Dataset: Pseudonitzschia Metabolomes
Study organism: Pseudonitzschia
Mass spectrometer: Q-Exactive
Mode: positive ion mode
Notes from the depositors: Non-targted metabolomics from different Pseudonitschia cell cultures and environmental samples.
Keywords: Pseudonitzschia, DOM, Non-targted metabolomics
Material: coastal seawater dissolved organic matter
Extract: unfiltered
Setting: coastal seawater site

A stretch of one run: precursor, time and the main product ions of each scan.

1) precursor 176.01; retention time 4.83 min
78.997:5 97.008:26 106.992:40 120.024:2 125.003:100 130.008:3 138.034:1 148.019:7 158.003:24 166.029:5 176.013:15

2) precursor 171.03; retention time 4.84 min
78.997:10 97.008:75 102.013:3 120.024:47 130.008:59 148.019:100

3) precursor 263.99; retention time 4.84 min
166.972:1 173.006:3 178.971:15 192.003:2 194.966:4 222.961:100 235.993:5 240.972:24 241.105:3 254.003:3 263.988:2

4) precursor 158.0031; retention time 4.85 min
78.997:14 97.008:46 106.992:57 125.002:100 130.008:2 148.018:2 158.003:2

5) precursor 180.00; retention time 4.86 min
89.060:3 97.991:2 107.070:2 116.002:3 120.044:2 123.080:2 124.084:3 138.055:1 152.071:1 156.987:100 162.055:9 162.091:1 174.985:61 174.998:14

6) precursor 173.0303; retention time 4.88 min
97.008:3 99.003:11 104.009:2 122.019:65 132.004:20 145.035:2 150.014:100 173.030:3

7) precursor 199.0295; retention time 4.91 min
78.997:4 97.008:19 106.992:43 125.002:100 130.008:2 148.018:3 158.003:46 176.013:26

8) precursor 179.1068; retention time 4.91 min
91.054:6 93.070:9 95.049:4 105.070:13 107.086:22 116.002:4 119.086:10 121.065:5 133.101:47 136.046:5 137.096:6 151.112:5 161.096:28 179.107:100

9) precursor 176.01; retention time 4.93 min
78.997:5 97.008:26 106.992:41 120.024:2 125.003:100 130.008:3 138.034:1 148.019:7 158.003:23 166.029:5 176.013:15

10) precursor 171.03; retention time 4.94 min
78.997:11 97.008:76 102.013:3 120.024:45 130.008:58 143.040:1 148.019:100

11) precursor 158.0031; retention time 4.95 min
78.997:14 97.008:46 106.992:56 125.002:100 130.008:2 148.018:2 158.003:2

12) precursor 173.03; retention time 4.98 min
80.993:1 97.008:3 99.003:11 104.009:2 122.019:64 132.004:20 145.035:2 150.014:100 173.030:3

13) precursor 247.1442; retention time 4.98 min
148.112:4 159.117:3 174.092:15 174.128:11 176.107:4 184.112:3 200.095:4 201.078:3 202.123:100 212.107:9 218.105:3 229.135:4 230.118:29 247.145:66

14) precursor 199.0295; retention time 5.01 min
78.997:4 97.008:20 106.992:44 125.002:100 130.008:2 148.018:3 158.003:46 176.013:26

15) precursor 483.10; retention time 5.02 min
114.092:5 208.133:6 251.139:4 257.113:32 266.163:6 281.150:8 309.145:3 310.152:7 325.143:5 325.176:95 341.171:14 355.187:43 451.328:5 483.099:100

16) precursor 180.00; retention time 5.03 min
97.992:3 116.002:5 156.987:100 162.055:2 174.985:61 174.998:14 180.003:3

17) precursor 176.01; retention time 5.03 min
78.997:5 97.008:26 106.992:40 120.024:1 125.003:100 130.008:3 138.034:1 148.019:7 158.003:23 166.029:5 176.013:15

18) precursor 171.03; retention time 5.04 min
78.997:10 97.008:74 102.013:3 120.024:44 130.008:57 143.039:1 148.019:100

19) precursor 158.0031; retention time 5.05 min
78.997:12 97.008:44 106.992:55 125.002:100 130.008:1 148.018:2 158.003:2

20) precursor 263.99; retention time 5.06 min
166.972:1 173.006:4 178.971:15 192.003:2 194.966:3 222.962:100 232.007:2 235.993:4 240.972:24 241.105:3 254.003:3 263.988:2

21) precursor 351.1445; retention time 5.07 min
99.044:56 103.039:52 171.117:30 193.065:68 207.045:37 241.123:40 245.117:32 259.134:30 287.128:50 305.138:46 315.123:38 315.160:32 333.135:65 351.144:100

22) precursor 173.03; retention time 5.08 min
80.993:1 97.008:3 99.003:11 104.009:2 122.019:65 132.004:20 145.035:2 150.014:100 173.030:3

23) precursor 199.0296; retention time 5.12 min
78.997:4 97.008:19 106.992:45 125.002:100 130.008:2 148.018:3 158.003:47 176.013:27

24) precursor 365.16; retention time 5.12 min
99.044:28 171.117:26 213.127:30 241.123:39 255.139:31 273.149:27 283.133:34 301.144:53 305.137:26 319.155:38 329.139:42 347.111:29 347.151:65 365.160:100

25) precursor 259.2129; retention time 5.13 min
81.070:9 84.045:16 97.101:11 114.066:98 114.128:22 124.076:100 136.076:17 168.138:98 171.117:10 200.165:32 210.160:36 231.081:13 242.186:9 259.212:90

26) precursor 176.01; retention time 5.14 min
78.997:5 97.008:26 106.992:40 120.024:1 125.003:100 130.008:3 138.034:1 148.019:7 158.003:23 166.029:5 176.013:15

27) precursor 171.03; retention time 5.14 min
78.997:10 97.008:75 102.013:4 120.024:46 130.008:58 143.040:1 148.019:100

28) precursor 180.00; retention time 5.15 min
79.055:2 97.991:3 106.065:2 116.002:4 120.081:1 134.060:3 156.987:100 162.055:29 166.037:2 174.985:67 174.998:13

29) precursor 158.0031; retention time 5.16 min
78.997:12 97.007:44 106.992:55 125.002:100 130.008:2 148.018:2 158.003:2

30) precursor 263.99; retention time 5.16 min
166.972:1 173.006:5 178.971:14 192.003:2 194.966:3 222.961:100 235.993:5 240.972:24 241.105:4 254.003:3 263.988:2

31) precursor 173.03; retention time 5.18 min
97.008:3 99.003:11 104.009:2 122.019:64 132.004:21 145.035:2 150.014:100 173.030:3

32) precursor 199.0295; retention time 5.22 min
78.997:4 97.008:19 106.992:45 125.002:100 130.008:2 148.018:3 158.003:45 176.013:26

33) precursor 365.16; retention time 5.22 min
145.102:26 173.097:32 241.120:31 255.113:54 255.139:27 273.149:26 283.133:32 301.116:32 301.144:48 319.155:47 329.138:50 347.112:31 347.150:58 365.160:100

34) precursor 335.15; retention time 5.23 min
119.086:23 145.101:24 157.101:21 159.117:20 187.112:22 215.108:23 229.122:26 243.138:29 271.133:43 289.143:39 299.128:27 299.164:21 317.139:38 335.149:100

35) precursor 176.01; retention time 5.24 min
78.997:5 97.008:26 106.992:39 120.024:2 125.003:100 130.008:3 138.034:1 148.019:7 158.003:24 166.029:5 176.013:15

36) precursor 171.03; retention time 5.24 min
78.997:11 97.008:75 102.013:3 120.024:45 130.008:58 143.040:1 148.019:100

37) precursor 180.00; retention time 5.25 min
95.049:1 97.992:3 106.073:1 116.002:4 120.081:1 134.105:2 138.092:1 156.987:100 162.055:4 174.985:64 174.998:13

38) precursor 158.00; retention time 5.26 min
78.997:11 97.008:43 106.992:52 125.002:100 130.008:1 148.018:2 158.003:2

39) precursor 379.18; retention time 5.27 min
109.065:20 157.101:22 199.112:22 227.106:22 255.138:25 287.128:23 315.123:31 315.160:41 333.132:35 333.170:24 343.155:46 361.132:37 361.164:43 379.176:100

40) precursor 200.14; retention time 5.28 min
97.008:10 106.992:16 107.995:3 125.003:41 126.006:9 128.951:5 146.961:5 158.003:7 158.962:2 159.007:11 171.104:3 176.014:5 177.017:7 200.143:100

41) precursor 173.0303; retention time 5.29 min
97.008:3 99.003:11 104.009:2 122.019:65 132.004:21 145.035:2 150.014:100 173.030:3

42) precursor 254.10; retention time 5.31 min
81.070:4 177.071:2 192.003:4 194.966:13 205.102:9 213.070:1 222.114:2 223.112:2 230.959:2 231.081:6 235.993:27 236.132:2 249.092:100 254.097:2

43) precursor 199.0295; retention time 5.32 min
78.997:4 97.008:19 106.992:44 125.002:100 130.008:2 148.018:3 158.003:46 176.013:26

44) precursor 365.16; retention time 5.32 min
107.086:27 119.086:26 157.101:27 171.117:29 241.097:47 241.122:26 255.139:28 283.107:44 283.137:31 301.144:53 329.138:40 347.111:29 347.150:63 365.159:100

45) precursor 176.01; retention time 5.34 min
78.997:5 97.008:27 106.992:40 120.024:2 125.002:100 130.008:3 138.034:1 148.018:7 158.003:24 166.029:5 176.013:15

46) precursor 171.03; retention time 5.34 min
78.997:10 97.008:76 102.013:3 120.024:47 130.008:58 143.039:1 148.018:100

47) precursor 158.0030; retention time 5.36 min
78.997:13 97.008:45 106.992:55 125.002:100 130.008:2 148.018:2 158.003:2

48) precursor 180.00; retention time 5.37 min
93.070:1 97.992:3 107.086:1 116.002:4 120.081:2 135.117:2 156.987:100 162.055:7 163.148:7 174.985:67 174.998:14 180.001:3

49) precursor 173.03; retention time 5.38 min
97.008:3 99.003:11 104.008:2 122.019:65 132.004:21 145.035:2 150.014:100 173.030:3

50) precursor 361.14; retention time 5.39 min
178.086:8 199.124:8 200.094:7 213.104:7 227.119:14 255.113:41 273.123:100 283.108:40 301.118:49 315.131:11 333.144:18 343.126:13 352.239:6 361.138:27

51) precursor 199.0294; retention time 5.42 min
78.997:4 97.008:19 106.992:46 125.002:100 130.008:2 148.018:3 158.003:46 176.013:26

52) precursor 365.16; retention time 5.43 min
93.070:22 109.065:26 119.086:21 145.101:24 173.097:22 273.149:26 283.133:30 301.143:51 305.137:23 319.154:38 329.139:32 329.175:21 347.151:58 365.159:100

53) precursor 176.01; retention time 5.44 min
78.997:5 97.008:25 106.992:39 120.024:1 125.002:100 130.008:3 138.034:1 148.018:7 158.003:23 166.029:6 176.013:16

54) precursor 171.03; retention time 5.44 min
78.997:10 97.008:75 102.013:3 120.024:46 130.008:58 143.040:1 148.019:100

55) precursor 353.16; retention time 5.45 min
119.086:35 157.101:35 159.117:37 161.096:35 229.123:38 243.138:48 271.133:37 289.144:55 307.114:39 307.154:39 317.139:61 335.110:44 335.150:65 353.159:100

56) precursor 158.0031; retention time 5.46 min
78.997:14 97.008:46 106.992:58 125.002:100 130.008:2 148.018:2 158.003:2

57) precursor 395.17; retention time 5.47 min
107.086:53 145.101:47 157.101:47 159.117:48 271.134:46 285.149:53 313.143:58 331.154:90 349.125:78 349.166:54 359.149:80 377.120:50 377.161:90 395.167:100

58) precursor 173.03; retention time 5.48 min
97.008:3 99.003:11 104.009:2 122.019:66 132.004:21 145.035:2 150.014:100 173.030:3

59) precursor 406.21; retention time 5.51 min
91.053:8 93.068:4 95.084:3 113.014:5 119.084:15 127.029:3 136.110:5 188.144:5 216.138:7 234.150:3 306.123:3 365.120:2 388.205:79 406.216:100

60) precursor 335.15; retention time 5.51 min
105.070:18 133.101:24 159.117:19 187.112:18 207.091:22 229.122:19 243.137:22 271.134:26 285.266:19 289.144:30 299.128:18 317.138:40 317.175:20 335.148:100
